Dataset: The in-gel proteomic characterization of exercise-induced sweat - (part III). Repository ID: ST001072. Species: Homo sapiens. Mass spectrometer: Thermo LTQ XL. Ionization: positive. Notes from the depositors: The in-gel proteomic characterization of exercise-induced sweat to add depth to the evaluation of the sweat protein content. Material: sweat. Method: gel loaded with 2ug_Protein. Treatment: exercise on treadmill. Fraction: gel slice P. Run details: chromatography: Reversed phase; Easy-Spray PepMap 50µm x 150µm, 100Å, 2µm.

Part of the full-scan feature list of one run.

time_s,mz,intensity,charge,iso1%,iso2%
2685,769.240,7.8e4,-,-,-
2685,1003.666,7.3e4,1,59,-
2685,845.962,7.3e4,-,-,-
2685,930.482,7.2e4,-,-,-
2685,911.827,7.0e4,-,-,-
2685,857.967,6.9e4,1,59,-
2685,903.014,6.7e4,2,61,-
2685,859.167,6.4e4,-,-,-
2685,793.429,6.3e4,-,-,-
2685,1169.204,6.3e4,-,-,-
2685,720.480,6.1e4,-,-,-
2685,911.940,6.1e4,1,51,-
2685,1135.038,5.8e4,-,-,-
2685,769.169,5.7e4,-,-,-
2685,1027.310,5.7e4,-,-,-
2685,830.453,5.5e4,-,-,-
2685,1208.517,5.5e4,-,-,-
2685,1173.637,5.5e4,-,-,-
2685,1172.205,5.4e4,-,-,-
2685,1146.905,5.2e4,-,-,-
2685,683.924,5.2e4,3,88,-
2685,879.042,5.0e4,-,-,-
2685,1116.376,4.9e4,-,-,-
2685,792.728,4.9e4,-,-,-
2685,892.260,4.8e4,-,-,-
2685,682.455,4.8e4,-,-,-
2685,993.285,4.8e4,2,131,-
2685,954.295,4.7e4,-,-,-
2685,821.947,4.6e4,-,-,-
2685,1037.813,4.6e4,-,-,-
2685,1173.780,4.6e4,-,-,-
2685,859.064,4.5e4,-,-,-
2685,1173.494,4.5e4,-,-,-
2685,857.167,4.4e4,-,-,-
2685,684.143,4.4e4,-,-,-
2685,1025.305,4.3e4,2,100,-
2685,1037.689,4.3e4,-,-,-
2685,803.134,4.3e4,-,-,-
2685,1320.208,4.2e4,-,-,-
2685,1027.183,4.2e4,2,79,-
2685,769.915,4.2e4,-,-,-
2685,841.018,4.1e4,-,-,-
2685,913.052,4.0e4,-,-,-
2685,780.153,3.9e4,-,-,-
2685,1178.065,3.9e4,-,-,-
2685,879.473,3.9e4,-,-,-
2685,781.334,3.9e4,-,-,-
2685,1418.935,3.9e4,-,-,-
2685,705.304,3.8e4,-,-,-
2685,1073.581,3.8e4,-,-,-
2685,1178.204,3.7e4,-,-,-
2685,1171.919,3.6e4,-,-,-
2685,602.345,3.6e4,-,-,-
2685,1149.475,3.6e4,-,-,-
2685,980.854,3.6e4,-,-,-
2685,1428.106,3.5e4,3,180,-
2685,1135.895,3.4e4,-,-,-
2685,1030.433,3.4e4,-,-,-
2685,952.294,3.3e4,-,-,-
2685,846.464,3.3e4,-,-,-
2685,754.867,3.1e4,-,-,-
2685,1116.178,2.9e4,-,-,-
2685,1226.949,2.9e4,-,-,-
2685,1029.555,2.9e4,-,-,-
2685,683.207,2.8e4,-,-,-
2685,913.606,2.8e4,-,-,-
2685,681.454,2.5e4,-,-,-
2685,1172.348,2.4e4,-,-,-
2685,1074.082,2.3e4,-,-,-
2693,1225.093,8.1e4,-,-,-
2693,769.330,8.1e4,3,128,-
2693,1057.201,7.8e4,2,64,-
2693,1208.373,7.6e4,-,-,-
2693,928.317,7.5e4,-,-,-
2693,779.424,7.2e4,-,-,-
2693,1057.452,7.0e4,-,-,-
2693,705.138,6.7e4,-,-,-
2693,911.717,6.5e4,-,-,-
2693,1224.234,6.5e4,1,115,-
2693,683.123,6.1e4,-,-,-
2693,1073.456,5.9e4,-,-,-
2693,747.406,5.6e4,-,-,-
2693,1208.658,5.5e4,-,-,-
2693,1338.053,5.2e4,3,156,-
2693,883.475,5.2e4,-,-,-
2693,1226.806,5.1e4,-,-,-
2693,1073.706,5.1e4,-,-,-
2693,879.329,5.0e4,-,-,-
2693,822.047,4.9e4,-,-,-
2693,1216.376,4.9e4,-,-,-
2693,954.407,4.7e4,-,-,-
2693,913.163,4.5e4,-,-,-
2693,1075.584,4.5e4,-,-,-
2693,883.254,4.4e4,-,-,-
2693,747.588,4.4e4,-,-,-
2693,1030.807,3.8e4,-,-,-
2693,743.222,3.7e4,-,-,-
2693,893.151,3.4e4,-,-,-
2693,1419.104,3.4e4,-,-,-
2693,714.639,3.2e4,-,-,-
2693,1037.940,3.1e4,-,-,-
2693,913.385,3.0e4,-,-,-
2693,992.282,2.9e4,-,-,-
2693,1228.950,2.9e4,-,-,-
2693,1026.808,2.8e4,-,-,-
2701,1428.273,6.9e4,-,-,-
2701,1319.207,6.5e4,2,214,-
2701,791.826,6.5e4,-,-,-
2701,1171.635,6.0e4,-,-,-
2701,1072.207,5.8e4,-,-,-
2701,803.234,5.8e4,2,93,-
2701,954.518,5.1e4,-,-,-
2701,939.736,4.4e4,3,121,-
2701,1174.063,4.3e4,-,-,-
2701,1363.903,4.2e4,-,-,-
2701,795.030,4.2e4,-,-,-
2701,803.835,4.0e4,-,-,-
2701,1135.324,3.9e4,-,-,-
2701,1073.832,3.4e4,-,-,-
2701,1057.828,3.4e4,-,-,-
2701,1186.075,3.2e4,-,-,-
2701,1409.600,3.0e4,-,-,-
2701,1409.268,2.7e4,-,-,-
2701,705.471,2.5e4,-,-,-
2701,954.740,2.3e4,-,-,-
2710,952.963,8.0e4,-,-,-
2710,953.076,7.9e4,-,-,-
2710,682.538,7.7e4,-,-,-
2710,1057.577,7.3e4,-,-,-
2710,820.847,7.1e4,1,75,-
2710,1428.606,7.1e4,-,-,-
2710,846.163,6.6e4,-,-,-
2710,1338.221,5.3e4,-,-,-
2710,793.828,4.5e4,-,-,-
2710,780.062,4.4e4,1,77,-
2710,939.622,3.7e4,3,265,-
2710,954.629,3.6e4,-,-,-
2710,1429.109,3.0e4,-,-,-
2710,946.181,2.8e4,-,-,-
2710,1185.788,2.7e4,-,-,-
2710,883.031,2.6e4,3,131,-
2710,745.770,2.6e4,-,-,-
2718,1409.433,4.2e4,-,-,-
2718,993.660,4.1e4,-,-,-
2718,705.221,3.8e4,-,-,-
2718,1135.182,3.7e4,-,-,-
2718,769.603,3.7e4,-,-,-
2718,779.333,3.6e4,-,-,-
2718,1071.206,3.4e4,-,-,-
2718,845.863,3.4e4,2,109,-
2718,860.468,2.4e4,-,-,-
2718,856.886,2.3e4,-,-,-
2727,730.669,3.7e4,-,-,-
2727,830.253,3.2e4,-,-,-
2727,830.354,3.2e4,-,-,-
2727,830.554,3.0e4,-,-,-
2727,922.615,2.8e4,-,-,-
2727,1075.083,2.5e4,-,-,-
2727,804.936,2.5e4,-,-,-
2727,768.966,2.4e4,-,-,-
2727,1064.705,1.9e4,-,-,-
2727,1073.332,1.4e4,-,-,-
2735,846.063,5.2e4,-,-,-
2735,940.181,3.6e4,-,-,-
2735,754.958,3.6e4,-,-,-
2735,730.578,2.9e4,-,-,-
2735,830.653,2.7e4,-,-,-
2735,882.143,2.4e4,-,-,-
2735,954.186,2.2e4,-,-,-
2735,602.344,1.8e4,-,-,-
2735,882.921,1.8e4,-,-,-
2743,705.055,4.6e4,-,-,-
2743,730.396,2.5e4,-,-,-
2743,714.557,2.4e4,3,156,-
2743,1177.920,2.4e4,-,-,-
2743,824.846,2.3e4,-,-,-
2743,714.973,2.2e4,-,-,-
2743,1005.794,2.1e4,-,-,-
2743,803.937,2.0e4,-,-,-
2743,1228.669,1.9e4,-,-,-
2743,817.316,1.8e4,-,-,-
2743,955.743,1.6e4,-,-,-
2751,821.748,4.1e4,-,-,-
2751,940.292,3.9e4,-,-,-
2751,991.531,3.2e4,-,-,-
2751,1173.923,3.0e4,-,-,-
2751,1186.358,2.6e4,-,-,-
2751,1075.209,1.8e4,-,-,-
2759,714.806,4.3e4,-,-,-
2759,879.329,1.8e4,-,-,-
2759,749.772,1.3e4,-,-,-
2767,1072.333,2.1e4,-,-,-
2767,713.944,1.9e4,-,-,-
2767,745.317,1.8e4,-,-,-
2767,715.057,1.8e4,-,-,-
2767,1078.083,1.2e4,-,-,-
2767,1149.193,1.0e4,-,-,-
2776,922.726,1.7e4,-,-,-
2776,858.168,1.1e4,-,-,-
2776,794.930,1.0e4,-,-,-
